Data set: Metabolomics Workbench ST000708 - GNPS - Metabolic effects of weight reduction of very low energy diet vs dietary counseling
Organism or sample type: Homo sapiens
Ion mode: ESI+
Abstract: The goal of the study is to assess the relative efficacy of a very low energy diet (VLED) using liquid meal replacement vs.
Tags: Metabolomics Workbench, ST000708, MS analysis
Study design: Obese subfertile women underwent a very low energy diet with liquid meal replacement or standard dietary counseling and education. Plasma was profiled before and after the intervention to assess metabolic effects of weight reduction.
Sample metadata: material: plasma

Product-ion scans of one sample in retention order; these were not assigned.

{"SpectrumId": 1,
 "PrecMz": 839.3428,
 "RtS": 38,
 "peaks": [[425.1359, 22], [453.1663, 100], [463.3668, 9], [464.3673, 12], [839.3432, 17]]}

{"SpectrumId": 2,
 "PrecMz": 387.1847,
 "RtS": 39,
 "peaks": [[105.0703, 23], [175.0148, 36], [231.0781, 6], [275.0707, 11], [331.1299, 100]]}

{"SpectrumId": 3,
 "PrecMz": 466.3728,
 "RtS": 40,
 "peaks": [[88.1116, 4], [89.1126, 2], [184.0749, 14], [281.2737, 2], [308.1207, 6], [319.2079, 4], [337.0253, 8], [389.3392, 4], [393.0796, 8], [393.1027, 22], [395.2938, 9], [405.9455, 2], [405.9697, 9], [412.3280, 18], [431.3301, 14], [448.2753, 2], [448.3467, 10], [449.1618, 17], [449.3563, 2], [449.3712, 5], [466.3705, 100]]}

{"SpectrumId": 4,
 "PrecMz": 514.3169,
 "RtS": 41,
 "peaks": [[83.0868, 1], [100.1131, 13], [119.0866, 6], [135.0805, 1], [278.0106, 1], [281.1438, 2], [295.1165, 1], [368.0066, 4], [415.2122, 12], [514.3173, 100]]}

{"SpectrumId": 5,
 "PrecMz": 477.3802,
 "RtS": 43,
 "peaks": [[88.1139, 1], [102.1282, 22], [393.0830, 1], [421.1069, 1], [460.3619, 1], [475.8448, 1], [477.3794, 100]]}

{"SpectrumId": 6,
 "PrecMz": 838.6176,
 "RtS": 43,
 "peaks": [[88.1098, 5], [409.1856, 13], [425.1389, 4], [463.3620, 100], [777.5830, 4], [778.3172, 6]]}

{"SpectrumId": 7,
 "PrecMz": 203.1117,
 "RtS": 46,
 "peaks": [[60.0475, 7], [83.0003, 100], [83.0856, 5], [101.0089, 71], [102.0966, 18], [143.0195, 25], [143.0397, 9], [143.0586, 64], [145.0658, 4], [157.0911, 5], [161.0770, 28], [203.1123, 44]]}

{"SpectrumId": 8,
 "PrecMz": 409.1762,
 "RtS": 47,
 "peaks": [[308.1942, 11], [374.2433, 12], [392.2542, 37], [409.1721, 100]]}

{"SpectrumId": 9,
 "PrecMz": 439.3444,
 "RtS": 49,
 "peaks": [[135.1191, 8], [177.1234, 9], [253.1917, 6], [255.2047, 8], [258.9579, 6], [320.2123, 5], [321.2487, 5], [375.3281, 34], [376.2871, 8], [379.0575, 8], [379.1798, 13], [379.2595, 5], [385.2952, 46], [385.3233, 38], [393.3326, 8], [403.2916, 4], [403.3289, 100], [421.3304, 59], [422.3430, 21], [439.3432, 95]]}

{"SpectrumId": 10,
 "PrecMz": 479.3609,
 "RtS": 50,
 "peaks": [[88.1137, 13], [239.1638, 2], [251.0867, 1], [302.0548, 1], [308.2136, 1], [321.2398, 1], [337.2362, 2], [358.9574, 4], [392.2372, 4], [392.2690, 1], [406.1197, 2], [419.1239, 6], [419.2985, 2], [443.3537, 1], [461.2221, 2], [461.3282, 2], [461.3668, 1], [461.3933, 1], [462.1395, 2], [462.2225, 4], [479.3584, 100]]}

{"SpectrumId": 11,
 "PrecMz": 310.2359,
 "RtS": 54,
 "peaks": [[101.0597, 6], [124.0448, 2], [155.0877, 5], [197.1236, 2], [250.1934, 2], [266.1885, 2], [268.1287, 3], [293.1567, 3], [293.1819, 23], [293.2150, 2], [293.2328, 3], [310.2331, 100]]}

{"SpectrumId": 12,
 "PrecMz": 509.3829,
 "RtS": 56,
 "peaks": [[279.2233, 2], [337.0240, 9], [339.2509, 4], [341.2497, 1], [393.0875, 23], [403.3636, 2], [404.3592, 2], [413.3260, 2], [429.3191, 2], [431.3572, 8], [449.1192, 4], [449.1472, 30], [455.3712, 2], [456.3552, 3], [474.3351, 2], [474.3739, 10], [491.3663, 6], [491.3831, 2], [492.3575, 3], [492.3839, 8], [509.3792, 100]]}

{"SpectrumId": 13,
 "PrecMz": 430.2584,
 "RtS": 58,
 "peaks": [[88.1131, 96], [269.2720, 6], [370.2544, 7], [394.0103, 4], [413.1930, 6], [430.2570, 100]]}

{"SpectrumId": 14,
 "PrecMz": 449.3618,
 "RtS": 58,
 "peaks": [[169.0833, 2], [175.1773, 5], [260.9950, 5], [303.2651, 3], [305.2181, 3], [305.2452, 3], [337.0111, 4], [337.0295, 16], [347.2739, 3], [348.2083, 3], [366.2052, 3], [371.3337, 6], [385.3494, 5], [389.3444, 13], [391.2917, 3], [393.0845, 53], [403.3546, 14], [407.2298, 4], [413.3410, 42], [431.3365, 26], [431.3556, 31], [449.3576, 100]]}

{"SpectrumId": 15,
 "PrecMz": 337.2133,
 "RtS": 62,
 "peaks": [[79.0649, 4], [84.0832, 1], [134.0394, 5], [169.1065, 17], [172.9668, 8], [216.9453, 21], [254.1045, 2], [254.1466, 16], [337.2084, 100]]}

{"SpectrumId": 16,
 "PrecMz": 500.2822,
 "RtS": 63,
 "peaks": [[135.1225, 2], [169.0987, 8], [251.2037, 2], [305.2227, 3], [328.2640, 6], [333.9564, 2], [359.2563, 42], [374.9748, 5], [396.9766, 3], [429.3304, 2], [447.3544, 8], [465.3690, 7], [482.2338, 4], [482.2654, 15], [483.3576, 11], [500.2768, 100]]}

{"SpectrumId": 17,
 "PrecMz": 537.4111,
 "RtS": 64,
 "peaks": [[149.1014, 6], [223.1765, 6], [281.0418, 12], [282.0541, 29], [293.2720, 6], [389.3333, 14], [403.3636, 6], [465.3796, 10], [466.3895, 6], [477.2951, 12], [477.3337, 10], [483.3888, 8], [484.3897, 20], [501.4000, 41], [502.3980, 48], [504.1100, 19], [519.3909, 16], [519.4089, 41], [520.2330, 20], [520.2512, 7], [520.4052, 15], [537.4066, 100]]}

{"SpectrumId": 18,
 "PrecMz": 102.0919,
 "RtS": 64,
 "peaks": [[60.0478, 100], [60.0830, 10], [102.0933, 63]]}

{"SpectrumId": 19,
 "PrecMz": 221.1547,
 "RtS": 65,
 "peaks": [[57.0715, 8], [67.0603, 8], [82.9962, 16], [83.0140, 5], [93.0657, 10], [100.9775, 22], [101.0088, 19], [101.0221, 8], [119.0892, 8], [133.1010, 9], [137.0984, 18], [143.0193, 6], [143.0526, 36], [143.0750, 6], [151.0888, 16], [161.1020, 23], [179.1135, 13], [203.0710, 11], [203.1168, 100]]}

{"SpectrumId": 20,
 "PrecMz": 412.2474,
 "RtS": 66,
 "peaks": [[88.1117, 8], [95.0959, 9], [100.1139, 68], [115.0765, 5], [149.1364, 6], [203.1193, 10], [243.1847, 14], [251.1709, 7], [275.2321, 11], [290.8915, 12], [303.2565, 4], [341.2968, 8], [348.2773, 13], [351.9959, 13], [359.2918, 45], [359.3058, 13], [377.3037, 97], [395.2612, 13], [395.3156, 22], [395.3376, 7], [412.2413, 100]]}

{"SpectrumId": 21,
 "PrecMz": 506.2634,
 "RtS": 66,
 "peaks": [[104.1040, 4], [163.1526, 2], [184.0717, 13], [383.9627, 29], [383.9901, 8], [385.9736, 5], [386.0263, 2], [444.0236, 16], [445.9905, 17], [447.1790, 34], [447.1991, 11], [470.3687, 5], [471.3312, 5], [471.3542, 4], [488.3314, 20], [506.2597, 100]]}

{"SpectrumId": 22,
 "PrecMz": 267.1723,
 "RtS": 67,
 "peaks": [[98.9854, 100], [146.9170, 7], [155.0480, 34], [184.1790, 6], [211.1068, 30], [249.1685, 4], [267.1695, 69]]}

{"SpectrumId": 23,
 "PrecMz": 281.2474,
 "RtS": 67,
 "peaks": [[84.0809, 10], [100.9762, 5], [114.0359, 7], [121.0275, 6], [149.0245, 51], [150.0266, 90], [151.0294, 100], [151.0457, 13], [160.9920, 5], [161.0368, 5], [161.1353, 5], [169.0940, 7], [179.0492, 5], [179.1474, 15], [197.1215, 6], [202.0577, 10], [203.0521, 8], [235.2477, 8], [245.2313, 17], [263.2008, 11], [263.2341, 22], [264.1256, 7]]}

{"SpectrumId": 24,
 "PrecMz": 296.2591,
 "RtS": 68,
 "peaks": [[149.0225, 100], [184.0146, 10], [205.0828, 10], [240.0774, 6], [240.0852, 5], [279.1586, 23]]}

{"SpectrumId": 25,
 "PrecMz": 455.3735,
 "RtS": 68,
 "peaks": [[98.9757, 8], [135.1166, 9], [309.2511, 29], [367.3397, 10], [377.3376, 37], [395.3549, 81], [401.3396, 24], [419.3573, 100], [420.3090, 6], [420.3654, 11], [438.3583, 6], [455.3710, 96]]}

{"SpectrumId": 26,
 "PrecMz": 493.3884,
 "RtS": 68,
 "peaks": [[180.1624, 9], [184.0757, 2], [251.0450, 12], [308.1155, 9], [364.1755, 9], [420.2236, 13], [429.3696, 7], [433.2630, 10], [433.3711, 13], [439.3570, 20], [475.3726, 28], [475.3908, 7], [476.2917, 14], [476.3119, 25], [476.3868, 11], [493.3844, 100]]}

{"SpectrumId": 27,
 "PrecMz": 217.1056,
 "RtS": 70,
 "peaks": [[54.9885, 12], [83.0507, 13], [98.9760, 99], [98.9897, 26], [102.0518, 6], [113.9538, 10], [115.9612, 16], [143.0804, 12], [155.0666, 20], [155.0793, 7], [157.0183, 55], [157.1294, 6], [158.0543, 11], [173.0790, 66], [175.0865, 14], [175.9921, 6], [181.1623, 8], [182.1239, 12], [189.0835, 8], [200.1034, 6], [200.1324, 8], [217.1050, 100]]}

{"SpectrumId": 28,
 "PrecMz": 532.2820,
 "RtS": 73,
 "peaks": [[86.0984, 1], [104.1099, 4], [262.1864, 1], [281.2444, 2], [282.2568, 1], [371.2565, 1], [403.2259, 1], [473.2032, 20], [476.2468, 1], [514.3971, 2], [515.3677, 3], [515.4152, 1], [530.5800, 1], [532.2821, 100]]}

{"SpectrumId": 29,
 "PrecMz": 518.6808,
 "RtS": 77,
 "peaks": [[124.1206, 12], [192.9530, 22], [404.3681, 21], [455.1848, 33], [456.2027, 100], [459.2639, 22], [488.2710, 80], [497.2710, 35], [500.3805, 81], [501.4095, 90]]}

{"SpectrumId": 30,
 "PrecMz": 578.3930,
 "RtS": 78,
 "peaks": [[184.0735, 10], [502.3284, 7], [520.3380, 100], [578.3930, 14]]}

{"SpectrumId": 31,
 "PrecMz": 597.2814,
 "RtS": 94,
 "peaks": [[104.1079, 6], [104.1214, 2], [162.9409, 1], [162.9571, 1], [184.0838, 1], [285.0189, 2], [459.2550, 1], [478.2741, 1], [478.3251, 1], [485.7487, 3], [494.7738, 2], [496.3433, 18], [497.3452, 2], [498.3530, 1], [518.3386, 3], [534.2888, 1], [535.2909, 4], [537.2994, 2], [537.3535, 3], [538.2290, 1], [567.2825, 1], [597.2866, 100]]}

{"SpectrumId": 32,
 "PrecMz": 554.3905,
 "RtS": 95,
 "peaks": [[184.0721, 13], [478.3226, 6], [496.3400, 100], [554.3949, 13]]}

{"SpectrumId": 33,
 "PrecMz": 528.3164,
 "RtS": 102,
 "peaks": [[104.1071, 8], [161.0186, 2], [313.2714, 2], [339.2890, 5], [387.2903, 8], [425.2639, 3], [431.1804, 2], [457.1960, 2], [469.2899, 38], [478.3326, 7], [498.7893, 4], [504.3446, 5], [510.2969, 4], [528.3229, 100]]}

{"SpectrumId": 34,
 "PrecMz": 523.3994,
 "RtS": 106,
 "peaks": [[104.1078, 20], [105.1102, 6], [124.9993, 6], [184.0733, 100], [185.0762, 29], [340.2923, 5], [505.3486, 58], [521.6965, 6]]}

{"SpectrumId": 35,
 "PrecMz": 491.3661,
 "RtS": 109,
 "peaks": [[117.0122, 3], [147.0254, 1], [165.0310, 4], [165.0439, 2], [183.0425, 4], [211.1305, 9], [229.0043, 18], [239.1580, 6], [303.2271, 5], [319.1986, 4], [431.3503, 1], [435.1730, 32], [455.3703, 2], [491.3694, 100]]}

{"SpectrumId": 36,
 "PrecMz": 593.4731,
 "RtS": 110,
 "peaks": [[265.2068, 4], [279.2264, 11], [403.3508, 8], [435.3439, 4], [441.3747, 10], [449.3529, 4], [453.1502, 6], [461.3611, 4], [508.2878, 4], [510.3535, 20], [521.4452, 13], [533.2322, 5], [533.3276, 11], [533.3503, 5], [533.3763, 20], [539.4426, 22], [557.4637, 49], [558.4677, 23], [575.4431, 19], [575.4733, 69], [576.4681, 25], [593.4689, 100]]}

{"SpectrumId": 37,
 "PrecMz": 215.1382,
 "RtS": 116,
 "peaks": [[69.9635, 15], [70.0656, 6], [89.0344, 12], [112.9195, 4], [113.9512, 100], [128.0780, 6], [131.0820, 27], [131.9684, 8], [131.9800, 4], [141.9556, 5], [154.9781, 87], [155.9937, 5], [173.0902, 5], [173.1293, 31], [173.9844, 5], [198.0781, 5], [198.1218, 5], [215.1342, 13]]}

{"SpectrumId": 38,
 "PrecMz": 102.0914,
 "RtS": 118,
 "peaks": [[60.0480, 100], [60.0848, 6], [102.0936, 56]]}

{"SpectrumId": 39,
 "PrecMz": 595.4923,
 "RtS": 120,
 "peaks": [[104.1085, 6], [184.0717, 11], [263.2253, 4], [279.2266, 10], [375.3594, 10], [391.3539, 8], [401.3392, 7], [405.3618, 5], [435.3427, 18], [463.3659, 7], [475.3006, 10], [523.4429, 5], [535.2032, 5], [535.3083, 13], [542.4578, 13], [559.4638, 38], [559.4884, 28], [560.4748, 41], [577.4807, 100], [578.4875, 19], [595.5003, 57]]}

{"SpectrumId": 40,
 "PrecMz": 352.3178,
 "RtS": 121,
 "peaks": [[67.0555, 4], [81.0715, 4], [95.0844, 6], [109.1000, 2], [115.0725, 2], [137.1357, 3], [151.1516, 3], [153.1293, 3], [187.1439, 3], [197.1252, 3], [223.1726, 3], [251.2125, 3], [310.1753, 5], [317.2877, 5], [335.2944, 57], [352.3220, 100]]}

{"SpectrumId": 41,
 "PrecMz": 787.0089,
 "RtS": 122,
 "peaks": [[473.2606, 37], [474.2484, 7], [532.3342, 100], [787.0049, 26]]}

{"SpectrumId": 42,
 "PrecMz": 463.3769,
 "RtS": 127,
 "peaks": [[73.0466, 2], [147.0656, 3], [207.0321, 6], [208.0343, 3], [223.0609, 8], [267.0069, 2], [281.0537, 13], [297.0894, 5], [341.0186, 6], [342.0143, 17], [345.2088, 4], [355.0666, 4], [362.2261, 2], [403.1710, 7], [417.3613, 3], [427.3619, 3], [429.0887, 3], [430.0899, 17], [445.3365, 3], [445.3750, 6], [446.1192, 22], [463.3748, 100]]}

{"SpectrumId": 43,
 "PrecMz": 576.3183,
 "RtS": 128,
 "peaks": [[88.1132, 25], [324.2783, 2], [389.3444, 2], [392.3489, 1], [412.1748, 4], [433.1495, 1], [453.1750, 2], [456.1682, 4], [516.2269, 2], [541.4549, 1], [558.4559, 9], [559.3254, 1], [559.3821, 2], [559.4809, 1], [576.3211, 100]]}

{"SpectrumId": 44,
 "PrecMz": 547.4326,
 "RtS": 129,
 "peaks": [[59.0630, 8], [146.9810, 17], [341.3091, 7], [342.3060, 22], [397.3123, 10], [415.3165, 4], [433.3311, 11], [443.3314, 4], [487.3014, 29], [488.2817, 69], [493.3983, 4], [511.4150, 4], [529.4230, 24], [547.4308, 100]]}

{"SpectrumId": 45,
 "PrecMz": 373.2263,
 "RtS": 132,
 "peaks": [[71.0861, 5], [263.2356, 5], [264.2396, 12], [295.1937, 100], [295.2274, 7], [313.1185, 7], [314.1296, 5], [338.2709, 20], [355.2141, 26], [355.2433, 8], [356.1061, 17], [356.2787, 11], [373.2310, 23]]}

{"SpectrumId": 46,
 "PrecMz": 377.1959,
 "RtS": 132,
 "peaks": [[256.9636, 40], [295.1935, 53], [295.2209, 7], [317.1832, 16], [335.1688, 2], [336.2243, 8], [359.3311, 5], [377.1978, 100]]}

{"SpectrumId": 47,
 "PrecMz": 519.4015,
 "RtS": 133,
 "peaks": [[187.1131, 1], [195.1009, 1], [217.1943, 1], [237.1440, 4], [239.1564, 8], [262.9792, 2], [303.2251, 3], [369.2866, 1], [385.3146, 2], [389.3549, 2], [391.3544, 2], [399.1905, 2], [405.2828, 2], [405.3007, 1], [419.3105, 1], [459.1817, 1], [459.2115, 5], [459.2634, 1], [460.2491, 1], [501.3986, 11], [502.4093, 1], [519.4005, 100]]}

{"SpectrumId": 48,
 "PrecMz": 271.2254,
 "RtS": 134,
 "peaks": [[69.0765, 49], [85.0371, 7], [117.0727, 24], [127.0952, 25], [155.0808, 27], [156.0662, 9], [161.1346, 19], [169.0952, 100], [169.9671, 19], [187.1391, 60], [211.1442, 43], [217.1963, 43], [253.2121, 35], [253.2279, 12]]}

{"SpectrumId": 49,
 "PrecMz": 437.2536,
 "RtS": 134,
 "peaks": [[256.9621, 5], [295.1960, 55], [336.1814, 5], [336.2171, 11], [355.2217, 5], [377.1967, 100]]}

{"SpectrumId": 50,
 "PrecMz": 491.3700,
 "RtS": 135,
 "peaks": [[239.1630, 13], [247.1610, 2], [267.1902, 4], [267.2064, 3], [311.1637, 10], [370.1889, 5], [371.1917, 5], [431.1121, 6], [431.1986, 1], [431.3599, 4], [447.3692, 3], [456.3671, 3], [473.4323, 6], [491.3754, 100]]}

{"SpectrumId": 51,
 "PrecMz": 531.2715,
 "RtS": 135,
 "peaks": [[119.0871, 35], [133.0623, 11], [217.1266, 14], [289.1428, 34], [411.3098, 6], [471.3471, 27], [472.3008, 100], [472.3238, 27], [495.3413, 14]]}

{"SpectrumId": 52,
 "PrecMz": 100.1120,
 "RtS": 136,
 "peaks": [[55.0579, 100], [58.0684, 25], [58.0787, 5], [83.0874, 59], [100.1138, 82]]}

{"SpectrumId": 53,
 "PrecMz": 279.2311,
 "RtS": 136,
 "peaks": [[67.0562, 4], [93.0361, 4], [98.9758, 96], [121.0244, 5], [149.0242, 100], [158.9955, 34], [159.0317, 71], [173.0535, 7], [183.0415, 6], [201.0462, 63], [205.0861, 16], [219.0553, 15], [219.0907, 17], [279.2320, 25]]}

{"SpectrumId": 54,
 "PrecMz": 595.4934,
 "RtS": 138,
 "peaks": [[279.2298, 8], [391.3557, 15], [405.3730, 9], [421.3642, 6], [435.3450, 17], [541.4615, 7], [559.4675, 51], [560.4698, 16], [577.4812, 100], [578.4866, 9], [595.4882, 86]]}

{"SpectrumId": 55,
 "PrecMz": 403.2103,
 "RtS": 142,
 "peaks": [[321.2085, 26], [333.2802, 1], [343.2021, 4], [362.2322, 1], [386.1880, 2], [386.2907, 3], [403.2119, 100]]}

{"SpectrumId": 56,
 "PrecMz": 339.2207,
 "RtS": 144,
 "peaks": [[127.0866, 4], [256.1530, 5], [321.2080, 100], [321.2323, 14]]}

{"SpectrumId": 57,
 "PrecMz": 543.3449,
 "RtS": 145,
 "peaks": [[104.1076, 6], [162.9465, 3], [192.9539, 1], [240.0948, 2], [260.9251, 1], [285.2805, 1], [316.9483, 1], [341.3070, 3], [373.1989, 2], [376.0223, 2], [447.2244, 2], [447.2791, 1], [459.2125, 2], [459.2323, 1], [503.2446, 2], [506.2970, 3], [506.3630, 13], [507.3684, 2], [508.4451, 1], [513.8058, 5], [541.6191, 1], [543.3414, 100]]}

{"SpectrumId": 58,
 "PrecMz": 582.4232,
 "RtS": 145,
 "peaks": [[184.0727, 11], [524.3692, 100], [582.4212, 13]]}

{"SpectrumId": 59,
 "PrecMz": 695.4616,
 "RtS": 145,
 "peaks": [[59.0639, 4], [104.1055, 5], [506.3560, 6], [554.3336, 100], [554.8354, 9], [580.5396, 20], [605.1943, 12], [635.2313, 5], [635.2547, 8], [635.4078, 12], [635.4497, 33], [664.2855, 5], [695.4695, 51]]}

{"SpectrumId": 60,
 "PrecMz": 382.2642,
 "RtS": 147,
 "peaks": [[321.2088, 14], [322.2149, 100], [341.1829, 6]]}
